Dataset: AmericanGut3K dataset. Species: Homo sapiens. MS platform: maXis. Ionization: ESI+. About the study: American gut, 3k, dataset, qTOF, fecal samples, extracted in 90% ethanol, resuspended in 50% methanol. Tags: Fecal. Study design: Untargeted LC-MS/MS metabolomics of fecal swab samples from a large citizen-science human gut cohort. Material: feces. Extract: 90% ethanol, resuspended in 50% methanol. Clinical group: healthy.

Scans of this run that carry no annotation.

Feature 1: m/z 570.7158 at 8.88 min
m/z 80.9497; 29 | 82.9444; 29 | 117.0970; 34 | 122.0592; 35 | 133.0642; 27 | 175.1054; 25 | 191.9947; 29 | 200.1759; 32 | 215.0882; 29 | 244.1630; 34 | 269.1968; 45 | 301.1649; 25 | 301.3199; 27 | 311.3124; 41 | 317.1323; 24 | 336.9997; 31 | 367.1133; 34 | 372.9930; 29 | 381.7536; 29 | 395.2050; 27 | 399.1644; 25 | 450.7369; 24 | 517.3222; 26 | 531.2796; 29 | 532.2325; 31 | 537.9977; 27 | 552.4927; 27 | 567.5764; 62 | 567.8705; 39 | 568.4458; 25 | 568.6953; 51 | 569.0420; 43 | 570.7089; 100

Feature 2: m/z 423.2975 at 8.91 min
m/z 117.0937; 5 | 120.9706; 4 | 146.9842; 9 | 217.0912; 5 | 221.0549; 6 | 257.1655; 5 | 321.1426; 12 | 387.2447; 5 | 421.2302; 100 | 423.2954; 30

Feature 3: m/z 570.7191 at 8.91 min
m/z 121.1026; 10 | 206.1370; 8 | 215.1568; 11 | 248.1678; 12 | 259.2104; 8 | 267.0986; 9 | 283.2996; 10 | 300.3098; 15 | 302.6941; 10 | 309.3268; 8 | 310.3198; 7 | 311.3017; 7 | 312.3160; 7 | 314.1682; 11 | 342.7679; 7 | 458.2083; 8 | 480.1940; 8 | 499.7376; 7 | 504.7290; 11 | 512.3050; 11 | 518.2983; 9 | 550.0327; 8 | 552.4962; 7 | 553.5706; 10 | 566.2585; 12 | 567.5784; 15 | 568.7111; 36 | 569.0424; 35 | 570.7209; 100

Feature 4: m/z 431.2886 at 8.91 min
m/z 82.9418; 11 | 98.9846; 51 | 116.9936; 9 | 119.0839; 9 | 131.0603; 9 | 134.8996; 11 | 140.0585; 9 | 156.0847; 9 | 161.0664; 10 | 187.0806; 7 | 188.9176; 9 | 189.0465; 8 | 191.0152; 10 | 207.0513; 8 | 217.1049; 6 | 227.1850; 6 | 287.0182; 7 | 287.1705; 13 | 301.1094; 7 | 302.8995; 9 | 309.1743; 11 | 311.2946; 8 | 316.0872; 9 | 321.1517; 12 | 324.9175; 9 | 331.7047; 9 | 341.0836; 8 | 365.0995; 7 | 365.2477; 12 | 371.1320; 7 | 404.0147; 13 | 407.2393; 9 | 412.2635; 11 | 418.7692; 8 | 429.3160; 76 | 431.2832; 100

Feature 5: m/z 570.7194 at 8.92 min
m/z 82.0347; 9 | 87.0447; 23 | 89.0560; 12 | 172.1784; 12 | 190.8928; 11 | 208.1386; 9 | 218.1651; 9 | 227.1746; 10 | 227.2060; 9 | 232.1333; 14 | 233.1720; 11 | 236.1618; 9 | 274.1903; 10 | 284.2870; 13 | 301.0750; 10 | 310.3055; 15 | 311.3098; 17 | 312.3202; 12 | 321.1281; 12 | 321.2358; 13 | 328.3452; 9 | 329.3493; 9 | 368.1592; 11 | 371.1995; 16 | 371.2397; 13 | 489.9433; 10 | 550.7164; 12 | 552.5396; 12 | 553.3802; 9 | 554.1558; 16 | 566.3282; 11 | 567.5731; 32 | 568.5725; 22 | 568.7187; 25 | 569.0643; 10 | 570.7234; 100

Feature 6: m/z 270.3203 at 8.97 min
m/z 99.1168; 100 | 117.0180; 60 | 136.0067; 75 | 140.0684; 65 | 149.0225; 45 | 157.0831; 50 | 158.1877; 60 | 189.0430; 47 | 204.9243; 65 | 228.9448; 55 | 240.9224; 43 | 248.1515; 67

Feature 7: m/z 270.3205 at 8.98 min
m/z 85.1009; 10 | 155.1795; 3 | 181.1099; 4 | 190.9091; 7 | 200.0789; 8 | 204.8914; 4 | 217.1000; 3 | 227.1111; 4 | 228.1268; 4 | 242.9083; 4 | 251.1284; 6 | 270.3167; 100

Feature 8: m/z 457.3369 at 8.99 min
m/z 80.9471; 100 | 89.0669; 40 | 109.0371; 45 | 133.0864; 45 | 137.0084; 33 | 194.1451; 38 | 247.8695; 41 | 277.9758; 38 | 283.0109; 31 | 283.1743; 48 | 285.8108; 38 | 342.2463; 40 | 363.3577; 29 | 365.1437; 45 | 372.1219; 34 | 374.7982; 29 | 412.2764; 34 | 414.2177; 31 | 418.8531; 40 | 425.3846; 43 | 443.3115; 36 | 446.7387; 47 | 447.2654; 55 | 454.2320; 52 | 454.5337; 40 | 455.1638; 40 | 455.3270; 45

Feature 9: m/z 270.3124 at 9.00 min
m/z 86.1056; 2 | 155.0601; 2 | 158.0294; 2 | 163.0276; 3 | 166.0489; 3 | 173.0223; 2 | 200.9385; 3 | 203.9722; 2 | 220.9545; 3 | 224.8942; 2 | 240.9100; 2 | 245.9232; 2 | 245.9484; 2 | 253.1210; 3 | 265.9656; 2 | 266.9525; 3 | 270.3149; 100

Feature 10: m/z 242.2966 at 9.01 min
m/z 85.1029; 100 | 106.9460; 14 | 125.1320; 16 | 142.1530; 19 | 152.1058; 18 | 162.9123; 16 | 174.8777; 16 | 174.9006; 19 | 181.0411; 18 | 202.8878; 50 | 203.8828; 15 | 206.9889; 25 | 208.8838; 41 | 209.8771; 13 | 216.1936; 16 | 220.9110; 24 | 225.1676; 34 | 226.1789; 44 | 226.8902; 15

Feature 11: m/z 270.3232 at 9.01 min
m/z 83.0835; 42 | 86.1009; 46 | 102.9694; 46 | 140.1043; 47 | 150.8408; 39 | 155.8865; 46 | 157.9392; 30 | 158.9808; 51 | 191.1049; 49 | 193.1143; 32 | 200.9465; 46 | 245.9543; 100 | 253.0496; 56 | 258.9486; 40 | 264.9301; 46

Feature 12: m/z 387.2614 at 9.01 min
m/z 107.9638; 14 | 121.1040; 16 | 133.9701; 12 | 145.0138; 14 | 146.9687; 13 | 149.0237; 20 | 168.0780; 20 | 171.1242; 15 | 177.1144; 14 | 179.0829; 15 | 181.9173; 10 | 214.0430; 16 | 226.0391; 14 | 227.2012; 48 | 243.0921; 15 | 249.9887; 12 | 255.2582; 20 | 282.1228; 14 | 301.7859; 12 | 305.1884; 12 | 307.1534; 10 | 341.1243; 10 | 341.2004; 41 | 342.1951; 15 | 349.9922; 16 | 357.2232; 15 | 361.2714; 12 | 376.4544; 14 | 378.8580; 14 | 380.0700; 14 | 385.1777; 12 | 385.2487; 65 | 385.2856; 100 | 387.2660; 60

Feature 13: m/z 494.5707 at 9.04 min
m/z 98.9859; 12 | 103.9820; 2 | 105.0704; 3 | 115.0736; 3 | 116.9899; 2 | 131.0332; 3 | 133.0986; 3 | 137.0077; 2 | 187.0374; 2 | 196.9435; 2 | 202.0196; 2 | 214.8071; 3 | 241.1705; 4 | 242.2798; 2 | 264.8441; 2 | 268.1639; 2 | 269.9156; 3 | 270.3107; 2 | 277.0949; 2 | 281.1442; 2 | 282.8108; 2 | 283.3185; 3 | 284.7845; 3 | 289.1376; 2 | 312.0945; 3 | 355.2847; 2 | 413.1765; 2 | 413.3020; 2 | 428.7382; 2 | 429.0092; 3 | 435.3389; 2 | 437.2243; 2 | 491.8367; 2 | 492.3032; 3 | 492.5270; 3 | 494.5677; 100

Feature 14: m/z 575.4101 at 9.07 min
m/z 81.0331; 41 | 101.0909; 17 | 118.0919; 18 | 119.0875; 25 | 139.0474; 18 | 172.1413; 22 | 175.1357; 35 | 176.1356; 17 | 186.1259; 22 | 207.1270; 28 | 215.1084; 22 | 215.1477; 28 | 217.0836; 22 | 227.2132; 17 | 233.1745; 46 | 235.1641; 17 | 251.1737; 25 | 264.2480; 22 | 264.8747; 25 | 273.2064; 22 | 277.2090; 22 | 296.2576; 20 | 383.7208; 22 | 401.9886; 19 | 462.8011; 20 | 462.9577; 20 | 487.3755; 17 | 491.3303; 27 | 509.0196; 20 | 517.2427; 19 | 539.1985; 21 | 556.5842; 27 | 559.5961; 19 | 572.2928; 24 | 573.3623; 100 | 573.4236; 46

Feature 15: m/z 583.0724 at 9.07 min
m/z 81.0721; 11 | 89.0611; 8 | 97.0978; 11 | 122.0291; 9 | 177.0789; 9 | 225.9256; 11 | 227.1992; 14 | 233.1770; 16 | 238.9430; 8 | 255.1562; 9 | 255.1997; 9 | 261.1783; 14 | 273.1890; 9 | 282.2798; 27 | 283.1876; 8 | 284.8141; 10 | 326.2649; 8 | 337.2047; 9 | 354.9838; 10 | 417.2420; 8 | 421.2430; 8 | 441.6693; 9 | 450.3453; 8 | 520.0104; 10 | 520.7974; 10 | 539.3596; 17 | 558.0152; 14 | 559.3685; 11 | 579.9328; 8 | 580.3889; 45 | 580.5599; 10 | 580.8881; 100 | 581.2839; 17 | 581.3109; 15 | 581.3850; 14

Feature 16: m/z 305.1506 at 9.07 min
m/z 80.9483; 19 | 98.9830; 15 | 125.0822; 22 | 156.8895; 17 | 161.0612; 20 | 184.8896; 18 | 190.9629; 20 | 197.0631; 20 | 202.8981; 24 | 229.9524; 15 | 261.1774; 19 | 275.1089; 20 | 286.9189; 23 | 303.1082; 17 | 303.1435; 100 | 303.1920; 22 | 303.3228; 28

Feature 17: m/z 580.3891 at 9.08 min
m/z 80.9468; 8 | 83.0849; 9 | 108.0856; 7 | 166.0843; 10 | 177.1237; 10 | 204.1187; 10 | 206.9722; 7 | 217.0517; 7 | 226.8804; 14 | 227.1969; 16 | 231.0899; 7 | 233.1803; 7 | 247.8333; 11 | 265.8747; 8 | 282.2803; 15 | 291.2964; 7 | 295.2248; 11 | 353.2216; 7 | 401.7641; 10 | 414.9730; 7 | 428.2548; 7 | 438.2980; 9 | 471.8532; 7 | 559.3766; 9 | 562.5461; 8 | 577.3679; 16 | 578.3745; 15 | 578.4083; 21 | 580.3889; 100

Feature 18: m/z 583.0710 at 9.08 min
m/z 80.9470; 15 | 81.0339; 10 | 105.0383; 11 | 117.0870; 9 | 158.1246; 10 | 163.9174; 11 | 195.1740; 10 | 198.0858; 11 | 200.1264; 14 | 210.1168; 12 | 229.1485; 11 | 237.1243; 11 | 249.0701; 9 | 254.1456; 9 | 273.1862; 18 | 274.1979; 15 | 291.2148; 10 | 297.2898; 10 | 310.3066; 13 | 314.2956; 9 | 320.2119; 9 | 365.2450; 11 | 373.7404; 10 | 415.2238; 17 | 478.5113; 10 | 531.2435; 12 | 535.5345; 11 | 558.0183; 10 | 579.5488; 16 | 580.3901; 100 | 580.4965; 10 | 580.7207; 21 | 580.8879; 85 | 581.0929; 9 | 581.3851; 45 | 581.4171; 34

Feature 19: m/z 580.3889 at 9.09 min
m/z 80.9497; 4 | 81.0316; 6 | 82.9461; 5 | 87.0451; 5 | 117.0903; 8 | 175.1323; 4 | 233.1757; 8 | 248.1612; 4 | 256.2150; 4 | 282.2813; 14 | 351.2335; 6 | 362.8111; 4 | 363.2460; 4 | 377.2347; 3 | 380.2483; 4 | 437.7913; 4 | 447.3270; 4 | 451.9785; 4 | 551.9099; 4 | 563.5483; 5 | 577.3929; 20 | 577.8674; 5 | 577.9174; 6 | 578.3927; 5 | 580.3871; 100

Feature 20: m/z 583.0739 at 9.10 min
m/z 89.0559; 7 | 99.0829; 13 | 188.1210; 7 | 215.1078; 8 | 227.2011; 8 | 245.9321; 9 | 247.8312; 14 | 263.0168; 8 | 280.2662; 8 | 290.1772; 8 | 302.8800; 9 | 311.2853; 9 | 337.2007; 8 | 370.6800; 7 | 371.2385; 8 | 380.2519; 7 | 392.8414; 7 | 423.2568; 7 | 467.3193; 8 | 507.0689; 8 | 534.3206; 8 | 546.3160; 7 | 558.0132; 17 | 561.3860; 13 | 580.3878; 100 | 580.5014; 10 | 580.8970; 61 | 581.3103; 10 | 581.3928; 27 | 581.5417; 9 | 583.0752; 10

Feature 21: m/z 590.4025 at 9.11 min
m/z 252.1157; 5 | 273.7099; 5 | 309.3154; 4 | 310.3129; 11 | 562.6024; 5 | 564.1227; 4 | 587.4009; 7 | 587.5481; 100 | 588.0596; 10 | 588.3858; 18 | 588.5536; 61 | 588.8793; 4 | 590.4019; 77

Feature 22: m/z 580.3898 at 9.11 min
m/z 81.0316; 9 | 81.0698; 8 | 115.0716; 9 | 117.0948; 10 | 153.0554; 6 | 161.1353; 7 | 175.1339; 12 | 186.1242; 12 | 207.1357; 7 | 227.2059; 13 | 245.0786; 10 | 254.9894; 7 | 255.2485; 7 | 263.2292; 7 | 281.3026; 6 | 283.2985; 7 | 302.2924; 6 | 314.2001; 7 | 370.3376; 6 | 379.7492; 7 | 409.7686; 6 | 523.7381; 7 | 524.4737; 8 | 541.4485; 8 | 551.3687; 9 | 559.4578; 6 | 577.3443; 10 | 577.3906; 30 | 578.3922; 11 | 580.3909; 100

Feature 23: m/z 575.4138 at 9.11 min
m/z 90.0581; 9 | 99.0807; 17 | 117.0923; 19 | 136.0751; 9 | 137.1034; 12 | 158.0987; 9 | 175.1014; 9 | 175.1339; 46 | 196.8450; 9 | 212.0853; 8 | 214.9873; 9 | 215.1434; 27 | 228.9684; 12 | 230.9680; 8 | 244.1691; 9 | 255.2341; 24 | 271.2041; 9 | 273.1848; 31 | 277.7010; 8 | 291.2256; 10 | 308.8416; 9 | 327.0908; 12 | 331.0741; 8 | 381.2567; 13 | 402.9441; 8 | 434.3021; 12 | 474.3462; 8 | 479.5480; 11 | 527.3705; 9 | 545.0156; 9 | 559.4821; 8 | 572.4105; 9 | 573.2867; 15 | 573.3602; 48 | 573.5026; 13 | 575.4172; 100

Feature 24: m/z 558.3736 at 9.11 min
m/z 124.0811; 21 | 136.9211; 23 | 138.0668; 19 | 161.0724; 16 | 164.9236; 21 | 165.0998; 22 | 172.9517; 21 | 174.0951; 28 | 174.9035; 16 | 181.0966; 21 | 223.8815; 17 | 227.2002; 47 | 246.2279; 18 | 251.0811; 19 | 255.2375; 46 | 274.1605; 23 | 279.0055; 20 | 312.3020; 17 | 317.1385; 16 | 323.7128; 26 | 329.2062; 28 | 361.3156; 19 | 378.1027; 19 | 461.7462; 25 | 472.3134; 18 | 473.3008; 23 | 491.3142; 23 | 497.2992; 19 | 510.6848; 23 | 515.3182; 16 | 537.2590; 20 | 555.3771; 28 | 555.8527; 23 | 556.4464; 34 | 556.8474; 42 | 558.3716; 100

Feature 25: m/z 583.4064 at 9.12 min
m/z 81.0338; 14 | 117.0906; 28 | 148.0651; 5 | 175.1329; 15 | 185.1330; 7 | 202.0990; 6 | 215.1430; 7 | 233.1684; 7 | 247.8270; 6 | 298.2752; 6 | 300.7951; 7 | 319.2090; 9 | 322.1979; 8 | 357.1340; 7 | 410.1720; 6 | 416.7639; 7 | 417.3647; 6 | 438.2834; 9 | 451.4531; 7 | 475.9967; 6 | 489.2924; 5 | 502.3895; 6 | 545.3890; 6 | 558.0215; 8 | 579.3434; 6 | 580.3889; 100 | 580.6801; 6 | 580.8910; 51 | 581.0097; 6 | 581.3900; 49 | 581.8839; 13

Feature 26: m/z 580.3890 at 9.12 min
m/z 81.0257; 6 | 87.0427; 8 | 117.0916; 26 | 157.1205; 8 | 175.1325; 16 | 186.1219; 14 | 197.1167; 8 | 200.1237; 6 | 215.1467; 9 | 229.1591; 6 | 243.9495; 7 | 244.1691; 12 | 255.1557; 9 | 273.1918; 8 | 296.2642; 7 | 310.3062; 7 | 325.2234; 6 | 372.2384; 6 | 382.7548; 6 | 447.2986; 7 | 577.3889; 27 | 578.2959; 8 | 578.3937; 28 | 580.3876; 100

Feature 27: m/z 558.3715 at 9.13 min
m/z 82.9458; 13 | 87.0469; 41 | 124.0877; 12 | 139.0499; 17 | 175.1262; 15 | 184.8943; 14 | 190.8856; 14 | 191.9097; 15 | 229.8978; 16 | 246.1113; 13 | 249.2066; 12 | 253.0129; 13 | 284.8232; 14 | 285.0600; 13 | 290.8282; 16 | 300.1622; 18 | 348.9982; 18 | 359.2431; 20 | 365.1066; 16 | 366.1499; 14 | 414.9337; 17 | 451.9432; 15 | 471.3435; 17 | 500.9427; 16 | 504.3229; 14 | 509.3444; 14 | 515.0259; 14 | 515.4224; 20 | 539.3258; 15 | 539.4249; 24 | 552.8878; 18 | 555.3646; 29 | 555.8669; 14 | 556.3635; 28 | 556.4267; 13 | 558.3784; 100

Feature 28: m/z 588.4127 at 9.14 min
m/z 81.0321; 71 | 101.0550; 30 | 117.0898; 77 | 118.0920; 34 | 186.1207; 29 | 190.7890; 39 | 254.2510; 29 | 267.1817; 49 | 269.8611; 23 | 312.2977; 23 | 347.1648; 24 | 365.1062; 32 | 393.9678; 39 | 488.3264; 26 | 558.0232; 66 | 568.7175; 33 | 585.4111; 33 | 586.0392; 100 | 586.2864; 32 | 586.7490; 30

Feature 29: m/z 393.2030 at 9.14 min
m/z 80.9489; 8 | 153.1637; 6 | 185.0908; 5 | 191.0590; 4 | 203.1136; 5 | 222.0603; 6 | 227.2068; 6 | 236.9321; 7 | 241.0825; 5 | 246.0964; 5 | 251.0286; 5 | 252.9144; 5 | 286.6924; 7 | 308.0818; 5 | 335.1696; 6 | 349.2262; 5 | 360.0337; 6 | 360.1675; 4 | 366.9826; 7 | 374.9792; 10 | 375.2474; 5 | 391.1512; 4 | 391.2122; 17 | 393.2083; 100

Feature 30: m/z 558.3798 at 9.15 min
m/z 80.9473; 15 | 86.1023; 12 | 87.0433; 29 | 109.1017; 22 | 124.0858; 12 | 174.0702; 11 | 195.1212; 14 | 196.0847; 26 | 203.1393; 13 | 205.1478; 12 | 207.1745; 12 | 212.8671; 12 | 226.1097; 11 | 283.2527; 17 | 290.8233; 13 | 299.9614; 11 | 310.1841; 12 | 315.1176; 13 | 318.0023; 11 | 340.7405; 11 | 372.0942; 11 | 372.9754; 12 | 373.1081; 12 | 380.8150; 16 | 413.1996; 12 | 431.9836; 11 | 493.4084; 13 | 502.3955; 11 | 506.3629; 11 | 515.3342; 14 | 516.3157; 13 | 548.3995; 11 | 555.2462; 17 | 555.3470; 12 | 556.3588; 14 | 558.3766; 100
